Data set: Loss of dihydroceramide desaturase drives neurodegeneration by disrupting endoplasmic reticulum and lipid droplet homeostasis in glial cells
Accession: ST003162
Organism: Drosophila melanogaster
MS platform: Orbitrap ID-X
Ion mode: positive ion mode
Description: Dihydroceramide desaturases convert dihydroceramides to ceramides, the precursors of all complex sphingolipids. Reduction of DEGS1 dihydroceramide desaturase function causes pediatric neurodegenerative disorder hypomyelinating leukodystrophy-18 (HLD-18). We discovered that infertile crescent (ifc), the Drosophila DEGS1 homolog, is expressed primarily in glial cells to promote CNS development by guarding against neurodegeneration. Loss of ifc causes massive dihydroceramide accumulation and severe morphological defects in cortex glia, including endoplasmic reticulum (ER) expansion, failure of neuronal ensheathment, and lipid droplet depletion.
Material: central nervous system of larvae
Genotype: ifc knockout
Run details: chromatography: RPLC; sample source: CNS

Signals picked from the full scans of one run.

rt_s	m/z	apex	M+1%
997	818.638	1.2e6	46
997	798.540	6.8e5	52
997	783.068	6.7e5	16
997	847.689	5.6e5	60
997	850.554	4.8e5	51
997	861.705	4.3e5	57
997	772.077	3.6e5	47
999	952.301	3.9e5	-
999	953.301	3.8e5	78
999	771.575	3.3e5	-
999	924.269	1.2e6	83
999	761.620	3.4e5	-
1000	708.577	4.5e5	47
1005	550.629	9.6e5	39
1006	812.541	6.0e5	47
1007	786.600	5.8e7	50
1007	790.559	3.7e6	46
1007	808.582	3.6e6	56
1007	830.638	1.2e6	51
1007	844.653	7.9e5	59
1007	824.556	3.4e5	51
1007	873.705	3.3e5	53
1008	692.522	8.4e5	46
1009	1194.816	3.0e6	88
1009	1222.847	2.8e6	85
1009	1221.828	7.0e5	-
1009	893.560	4.5e5	-
1009	1235.844	4.1e5	90
1009	786.643	3.9e5	-
1013	702.543	5.7e5	46
1013	689.559	3.9e5	37
1014	638.535	4.0e5	44
1014	666.567	3.1e5	45
1015	762.502	5.9e5	46
1016	830.638	5.8e5	49
1016	742.526	4.7e5	23
1016	844.653	3.5e5	48
1016	740.520	4.1e6	-
1018	577.519	3.7e6	45
1018	1458.048	1.6e6	73
1018	802.490	3.9e5	43
1018	719.571	3.0e5	-
1018	718.537	1.4e8	44
1018	1436.067	1.3e7	92
1018	741.523	2.1e6	-
1018	763.595	1.9e6	46
1018	805.642	1.7e6	47
1018	819.658	1.6e6	50
1018	774.600	6.7e5	-
1018	758.569	4.9e5	42
1018	756.493	3.4e5	-
1024	1462.083	1.5e6	91
1024	664.551	5.7e5	42
1024	1484.064	3.7e5	92
1026	1491.108	8.1e5	-
1026	536.165	3.4e5	39
1027	1489.101	5.0e6	-
1027	782.509	3.5e5	-
1027	767.539	1.9e6	-
1028	744.553	8.8e7	47
1028	603.535	1.6e6	-
1028	831.658	1.4e6	53
1028	845.674	1.3e6	45
1028	789.611	8.6e5	46
1028	1488.098	5.3e6	-
1028	1490.104	2.5e6	-
1029	604.538	7.7e5	20
1029	768.542	4.7e5	21
1029	744.593	4.3e5	-
1029	766.535	4.3e6	-
1031	788.517	7.1e5	44
1037	728.558	1.5e7	48
1037	691.575	2.6e6	44
1037	750.540	1.6e6	-
1037	815.663	3.5e5	55
1037	1472.103	3.3e5	90
1038	751.544	7.3e5	-
1039	772.522	4.7e5	48
1052	730.619	3.8e5	51
1052	733.557	4.2e5	24
1053	732.554	8.7e5	-
1054	998.288	7.6e5	90
1054	1025.299	6.7e5	74
1058	540.535	2.9e6	36
1058	562.517	5.2e5	39
1059	624.640	9.5e5	44
1059	582.593	5.1e5	38
1059	639.659	3.5e5	23
1060	537.535	9.7e5	36
1060	638.656	8.0e5	-
1065	560.471	4.7e5	33
1068	788.616	4.7e6	48
1069	790.623	6.1e5	20
1069	704.558	1.7e7	43
1069	726.540	2.4e6	46
1069	748.522	7.8e5	44
1069	563.540	4.3e5	37
1069	1408.109	3.9e5	85
1069	791.663	3.9e5	50
1069	805.679	3.8e5	48
1072	818.590	4.2e5	45
1074	728.559	3.6e5	56
1081	774.538	5.7e5	49
1082	752.556	1.7e6	46
1083	730.574	1.4e7	47
1084	1476.135	5.7e5	92
1084	817.679	3.4e5	48
1085	769.554	1.3e6	-
1085	605.550	6.5e5	38
1085	833.674	5.5e5	53
1085	847.689	5.1e5	54
1085	791.627	3.8e5	56
1085	746.569	2.7e7	46
1085	1492.130	8.5e5	94
1086	768.551	2.8e6	-
1086	770.557	3.4e5	17
1087	790.533	6.5e5	-
1088	791.536	3.1e5	29
1090	772.585	3.5e5	50
1100	706.496	8.2e5	-
1100	764.573	4.2e7	52
1100	750.558	4.1e7	52
1100	708.511	2.0e7	51
1100	663.454	1.5e7	44
1100	680.480	9.6e6	49
1100	1413.003	4.7e6	101
1100	736.543	3.5e6	48
1100	685.435	2.9e6	44
1100	1427.019	2.7e6	95
1100	1370.956	2.6e6	86
1100	707.491	1.9e6	-
1100	778.589	1.7e6	48
1100	721.507	1.6e6	47
1100	1342.925	6.1e5	98
1100	1398.988	5.2e5	102
1101	701.410	3.5e5	52
1101	1072.306	7.0e5	107
1102	1099.317	4.2e5	80
1104	756.590	1.5e6	52
1104	610.184	9.6e5	50
1104	778.571	3.2e5	42
1123	718.538	5.5e6	45
1123	760.585	4.2e6	45
1123	531.408	3.9e6	32
1123	744.554	3.7e6	44
1123	732.554	3.0e6	45
1123	786.601	2.6e6	48
1123	730.538	1.8e6	-
1123	716.523	1.8e6	-
1123	576.466	1.7e6	-
1123	618.513	1.4e6	-
1123	730.575	9.8e5	41
1123	704.559	7.1e5	52
1123	740.521	6.2e5	49
1123	728.559	5.7e5	45
1123	704.520	3.8e5	52
1123	681.484	3.8e5	-
1123	707.491	3.4e5	49
1123	766.535	3.3e5	50
1124	758.569	3.9e6	46
1124	691.510	4.4e5	-
1128	666.687	1.6e6	49
1128	638.656	3.2e5	50
1128	568.566	2.8e6	40
1128	652.671	2.2e6	50
1128	565.567	2.0e6	40
1128	590.548	6.4e5	42
1128	623.620	3.2e5	39
1129	610.624	1.3e6	44
1129	612.604	3.0e5	33
1129	754.572	2.6e6	-
1129	776.554	1.0e6	-
1129	756.578	3.3e5	-
1129	732.590	1.8e7	47
1129	833.710	4.1e5	-
1129	591.571	3.7e5	43
1130	1464.172	3.0e5	96
1130	755.575	1.2e6	-
1130	777.557	4.5e5	27
1130	819.695	4.1e5	51
1131	758.569	5.9e5	41
1139	531.408	5.2e5	35
1139	758.569	3.2e5	47
1139	718.538	3.2e5	46
1143	1146.325	6.6e5	112
1143	1173.336	6.1e5	101
1144	780.588	3.2e5	47
1145	758.606	1.7e6	46
1146	796.583	3.3e5	48
1146	774.601	1.7e6	46
1156	531.408	5.1e5	33
1162	712.234	6.2e5	56
1162	684.203	1.6e7	66
1179	1247.355	5.5e5	106
1179	1220.344	5.4e5	112
1186	782.603	3.4e5	45
1186	760.621	1.6e6	49
1186	680.703	6.6e5	-
1186	694.718	5.3e5	47
1187	593.598	6.4e5	41
1187	638.656	4.0e5	42
1188	681.706	3.2e5	26
1211	1294.363	4.1e5	117
1211	1321.373	4.0e5	120
1217	758.222	6.2e6	76
1217	785.232	8.0e5	61
1237	1395.392	3.5e5	125
1237	1368.381	3.1e5	125
1250	764.574	1.9e6	52
1251	647.458	3.1e7	47
1259	1362.942	9.0e5	87
1259	1367.897	3.0e5	85
1260	809.484	9.7e5	53
1263	832.240	8.9e5	79
1263	1388.957	7.5e5	-
1263	1390.965	3.2e5	40
1264	1389.961	6.7e5	-
1268	786.700	3.9e5	50
1269	699.595	3.1e5	44
1270	1414.973	4.0e5	89
1299	906.259	4.8e5	87
1299	933.270	3.1e5	79
1310	812.655	1.2e6	58
1310	840.686	8.9e5	64
1330	1007.288	3.7e5	93
1330	980.278	4.6e5	89
1349	766.692	3.0e5	54
1351	820.738	3.6e5	64
1351	792.707	4.8e5	51
1354	818.723	4.9e5	58
1354	846.754	3.9e5	53
1356	1054.296	7.8e5	100
1356	1081.307	5.5e5	106
1364	880.718	3.4e5	69
1376	1128.315	1.3e6	102
1376	1155.325	8.4e5	107
1376	1169.341	3.3e5	109
1378	822.753	3.2e5	54
1378	794.723	3.8e5	53
1380	820.739	8.2e5	55
1380	848.769	6.5e5	58
1382	874.785	7.0e5	64
1382	846.754	8.3e5	60
1386	872.770	3.1e5	71
1393	1202.333	1.6e6	113
1393	1243.360	3.8e5	112
1393	1229.344	9.0e5	117
1404	848.770	5.8e5	65
1404	876.800	4.5e5	69
1406	1303.363	8.2e5	115
1406	874.786	5.7e5	60
1407	1276.352	1.4e6	126
1407	902.817	3.9e5	70
1407	1317.379	3.6e5	115
1419	1350.371	1.1e6	125
1419	1377.381	5.8e5	126
1429	1424.390	5.9e5	134
1429	1451.400	3.6e5	131
1438	1499.409	5.2e5	-
1438	1498.408	3.5e5	-
